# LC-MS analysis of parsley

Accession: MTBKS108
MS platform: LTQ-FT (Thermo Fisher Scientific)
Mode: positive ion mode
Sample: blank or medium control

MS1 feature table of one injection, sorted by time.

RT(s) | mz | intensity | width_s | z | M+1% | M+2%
6186 | 449.3801 | 8.7e3 | 39 | - | - | -
6186 | 468.2807 | 8.2e3 | 25 | - | - | -
6186 | 371.1015 | 8.2e3 | 25 | - | - | -
6188 | 980.7142 | 9.4e3 | 13 | - | - | -
6188 | 1251.1545 | 6.2e3 | 23 | - | - | -
6190 | 707.5075 | 1.5e4 | 19 | - | - | -
6190 | 696.4759 | 7.7e3 | 31 | - | - | -
6192 | 568.4785 | 1.3e4 | 21 | - | - | -
6192 | 450.3213 | 9.3e3 | 19 | - | - | -
6192 | 562.3581 | 7.6e3 | 27 | - | - | -
6192 | 672.5434 | 7.5e3 | 15 | - | - | -
6192 | 703.2139 | 6.3e3 | 10 | - | - | -
6192 | 1268.1631 | 5.9e3 | 19 | - | - | -
6195 | 680.4809 | 1.4e4 | 37 | - | - | -
6195 | 554.4633 | 1.4e4 | 31 | - | - | -
6195 | 789.8814 | 1.0e4 | 15 | - | - | -
6195 | 851.2520 | 9.3e3 | 37 | - | - | -
6195 | 502.6621 | 8.9e3 | 15 | - | - | -
6195 | 1265.1309 | 7.2e3 | 14 | - | - | -
6195 | 492.3175 | 6.7e3 | 10 | - | - | -
6195 | 482.2958 | 6.0e3 | 31 | - | - | -
6197 | 545.4026 | 1.6e4 | 21 | - | - | -
6197 | 368.6123 | 1.5e4 | 17 | - | - | -
6197 | 253.0855 | 1.2e4 | 21 | - | - | -
6197 | 516.7253 | 1.0e4 | 72 | - | - | -
6197 | 494.2966 | 9.4e3 | 33 | - | - | -
6197 | 517.4689 | 8.7e3 | 16 | - | - | -
6197 | 506.2962 | 8.3e3 | 70 | - | - | -
6197 | 552.9306 | 8.1e3 | 21 | - | - | -
6197 | 576.4104 | 7.7e3 | 14 | - | - | -
6197 | 448.2910 | 7.6e3 | 17 | - | - | -
6197 | 789.8124 | 5.1e3 | 15 | - | - | -
6199 | 644.5097 | 1.0e4 | 17 | - | - | -
6199 | 527.4286 | 8.4e3 | 70 | - | - | -
6201 | 520.0881 | 1.4e4 | 298 | - | - | -
6201 | 1122.1872 | 1.0e4 | 16 | - | - | -
6201 | 941.6413 | 9.4e3 | 14 | - | - | -
6201 | 1073.3079 | 6.6e3 | 21 | - | - | -
6201 | 559.4174 | 5.6e3 | 59 | - | - | -
6201 | 598.3443 | 4.4e3 | 14 | - | - | -
